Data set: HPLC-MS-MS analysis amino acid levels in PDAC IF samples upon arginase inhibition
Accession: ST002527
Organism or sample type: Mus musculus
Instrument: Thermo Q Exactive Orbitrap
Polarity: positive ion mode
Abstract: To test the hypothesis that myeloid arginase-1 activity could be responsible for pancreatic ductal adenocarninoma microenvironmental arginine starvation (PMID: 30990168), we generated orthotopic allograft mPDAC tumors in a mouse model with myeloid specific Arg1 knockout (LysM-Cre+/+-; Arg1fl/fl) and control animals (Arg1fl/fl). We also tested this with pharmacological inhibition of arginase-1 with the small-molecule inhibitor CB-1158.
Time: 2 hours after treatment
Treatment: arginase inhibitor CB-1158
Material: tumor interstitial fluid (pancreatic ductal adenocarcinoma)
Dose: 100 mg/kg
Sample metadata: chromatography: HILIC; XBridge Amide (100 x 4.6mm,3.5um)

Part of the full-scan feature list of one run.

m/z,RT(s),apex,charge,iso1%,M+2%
121.9743,490,4.0e4,-,-,-
130.1418,490,3.9e4,-,-,-
204.2200,490,3.6e4,-,-,-
174.1120,490,3.5e4,-,-,-
206.0478,492,2.0e5,-,-,-
259.0920,492,1.9e5,-,-,-
320.0644,492,1.4e5,-,-,-
110.0599,492,1.3e5,-,-,-
346.3307,492,1.3e5,-,-,-
163.0533,492,1.2e5,-,-,-
339.0590,492,1.1e5,-,-,-
141.0478,492,1.1e5,-,-,-
143.1176,492,9.6e4,-,-,-
448.1045,492,9.6e4,-,-,-
257.1239,492,9.0e4,-,-,-
76.0756,492,8.1e4,-,-,-
264.9495,492,6.8e4,-,-,-
107.0742,492,6.5e4,-,-,-
124.0585,492,6.1e4,-,-,-
210.1314,492,5.9e4,-,-,-
132.1066,492,5.6e4,-,-,-
407.0745,492,4.9e4,-,-,-
180.1016,492,4.8e4,-,-,-
146.0598,492,4.2e4,-,-,-
134.1059,492,3.8e4,-,-,-
154.0858,492,3.7e4,-,-,-
189.1229,493,7.0e5,1,9,-
203.0522,493,6.6e5,-,-,-
198.0968,493,3.9e5,-,-,-
211.1049,493,3.9e5,-,-,-
279.0380,493,3.3e5,-,-,-
227.1135,493,1.6e5,-,-,-
247.1396,493,1.0e5,-,-,-
228.9731,493,9.1e4,-,-,-
263.0611,493,8.9e4,-,-,-
290.0329,493,8.0e4,-,-,-
244.0787,493,7.8e4,-,-,-
147.1620,493,6.7e4,-,-,-
167.0604,493,5.6e4,-,-,-
186.0577,493,4.4e4,-,-,-
257.2329,493,3.7e4,-,-,-
129.1384,495,6.4e5,-,-,-
194.1172,495,6.4e5,-,-,-
215.2226,495,5.0e5,-,-,-
227.0788,495,4.4e5,1,10,-
180.0862,495,4.0e5,-,-,-
164.1278,495,2.9e5,-,-,-
143.0813,495,2.9e5,-,-,-
120.1016,495,2.8e5,-,-,-
215.1386,495,2.6e5,-,-,-
245.2331,495,2.4e5,-,-,-
262.2009,495,1.6e5,-,-,-
178.0404,495,8.8e4,-,-,-
130.1588,495,7.0e4,-,-,-
160.1077,495,6.1e4,-,-,-
157.0605,495,6.0e4,-,-,-
302.9051,495,5.5e4,-,-,-
210.2665,495,5.2e4,-,-,-
223.2728,495,5.2e4,-,-,-
192.1015,495,4.4e4,-,-,-
131.1177,496,8.2e5,-,-,-
203.1387,496,4.1e5,-,-,-
106.0860,496,2.4e5,-,-,-
89.1072,496,2.0e5,-,-,-
198.0522,496,9.0e4,-,-,-
190.1183,496,7.5e4,-,-,-
301.0285,496,4.8e4,-,-,-
469.0952,496,4.2e4,-,-,-
165.0869,496,3.8e4,-,-,-
161.0918,498,2.8e5,-,-,-
140.0679,498,2.8e5,-,-,-
138.0547,498,2.7e5,-,-,-
156.0418,498,2.5e5,-,-,-
174.0331,498,1.9e5,-,-,-
246.2059,498,1.9e5,-,-,-
218.1382,498,1.5e5,-,-,-
175.0012,498,1.1e5,-,-,-
114.8926,498,1.1e5,-,-,-
180.0898,498,1.1e5,-,-,-
82.9447,498,8.7e4,-,-,-
261.1303,498,6.5e4,-,-,-
256.1751,498,6.5e4,-,-,-
402.0967,498,3.3e4,-,-,-
101.0708,499,7.9e5,-,-,-
112.8955,499,4.5e5,-,-,-
96.9216,499,4.0e5,-,-,-
247.1283,499,2.0e5,-,-,-
245.1856,499,1.6e5,-,-,-
134.1172,499,1.6e5,-,-,-
98.9187,499,1.3e5,-,-,-
135.0026,499,1.3e5,-,-,-
227.1385,499,1.2e5,-,-,-
117.0676,499,8.5e4,-,-,-
150.1122,499,7.8e4,-,-,-
431.1397,499,6.4e4,-,-,-
245.0528,499,4.3e4,-,-,-
201.1232,499,3.9e4,-,-,-
280.0961,499,3.6e4,-,-,-
188.1754,501,4.9e5,-,-,-
213.0631,501,4.3e5,-,-,-
191.1388,501,2.9e5,-,-,-
348.0682,501,2.3e5,-,-,-
202.9689,501,1.5e5,-,-,-
138.0742,501,1.4e5,-,-,-
218.9426,501,1.4e5,-,-,-
138.9380,501,1.3e5,-,-,-
217.1178,501,1.1e5,-,-,-
274.0916,501,1.1e5,-,-,-
187.1075,501,1.1e5,-,-,-
186.9948,501,1.0e5,-,-,-
94.9295,501,1.0e5,-,-,-
170.1286,501,9.5e4,-,-,-
278.9549,501,8.4e4,-,-,-
180.9783,501,7.9e4,-,-,-
122.9641,501,7.8e4,-,-,-
270.9820,501,6.1e4,-,-,-
196.9520,501,6.0e4,-,-,-
144.9272,501,5.3e4,-,-,-
148.0426,501,4.9e4,-,-,-
133.0988,501,4.3e4,-,-,-
118.1224,502,7.2e5,-,-,-
162.1888,502,5.9e5,-,-,-
257.0029,502,5.5e5,-,-,-
178.9711,502,4.2e5,-,-,-
241.0292,502,3.8e5,-,-,-
194.9450,502,2.2e5,-,-,-
272.9767,502,2.2e5,-,-,-
267.1337,502,2.1e5,-,-,-
332.0942,502,2.1e5,-,-,-
146.0187,502,1.8e5,-,-,-
75.0570,502,1.7e5,-,-,-
78.9555,502,1.3e5,-,-,-
102.0912,502,1.1e5,-,-,-
86.0598,502,1.1e5,-,-,-
153.9909,502,1.1e5,-,-,-
166.9499,502,9.7e4,-,-,-
259.0577,502,8.3e4,-,-,-
169.9646,502,8.2e4,-,-,-
370.0499,502,8.0e4,-,-,-
139.0864,502,6.1e4,-,-,-
80.9930,502,5.2e4,-,-,-
208.1620,502,4.8e4,-,-,-
162.0880,504,7.1e5,-,-,-
162.1381,504,4.7e5,-,-,-
220.1650,504,2.3e5,-,-,-
197.0893,504,2.2e5,-,-,-
162.9969,504,2.2e5,-,-,-
165.1194,504,1.6e5,-,-,-
244.0940,504,1.5e5,-,-,-
150.9765,504,1.4e5,-,-,-
228.1954,504,1.1e5,-,-,-
147.1126,504,7.8e4,-,-,-
162.1000,505,4.6e5,-,-,-
165.9659,505,2.1e5,-,-,-
92.0163,505,1.7e5,-,-,-
221.1856,505,1.6e5,-,-,-
161.1529,505,1.2e5,-,-,-
69.0447,505,1.0e5,-,-,-
172.0965,505,9.4e4,-,-,-
249.1553,506,5.8e5,-,-,-
90.0582,506,2.8e5,-,-,-
60.0801,506,8.5e4,-,-,-
105.0656,506,5.2e4,-,-,-
192.0143,508,6.1e5,-,-,-
176.0405,508,5.0e5,-,-,-
149.9925,508,5.0e5,-,-,-
152.0218,508,4.7e5,-,-,-
134.0184,508,4.7e5,-,-,-
155.0619,508,4.4e5,-,-,-
367.1489,508,4.3e5,1,22,-
90.0522,508,3.7e5,-,-,-
265.2115,508,3.3e5,-,-,-
301.1013,508,2.3e5,-,-,-
161.1557,508,2.1e5,-,-,-
163.0786,508,2.1e5,-,-,-
80.9477,508,2.0e5,-,-,-
207.9879,508,2.0e5,-,-,-
93.0585,508,1.9e5,-,-,-
230.0443,508,1.4e5,-,-,-
419.3146,508,9.9e4,-,-,-
160.1334,508,9.8e4,-,-,-
114.0548,508,8.5e4,-,-,-
61.0479,508,3.9e4,-,-,-
162.1251,509,3.6e5,-,-,-
416.1966,509,2.9e5,-,-,-
91.0518,509,2.8e5,-,-,-
432.1705,509,2.3e5,-,-,-
162.1682,509,2.1e5,-,-,-
80.0493,509,1.4e5,-,-,-
60.0805,509,1.2e5,-,-,-
153.9998,509,1.2e5,-,-,-
162.0691,509,1.1e5,-,-,-
162.1430,509,1.1e5,-,-,-
161.9605,509,7.4e4,-,-,-
82.0262,509,4.4e4,-,-,-
162.0907,511,2.0e5,-,-,-
271.0707,511,1.5e5,-,-,-
132.7865,511,1.5e5,-,-,-
72.0550,511,1.5e5,-,-,-
171.0292,511,1.4e5,-,-,-
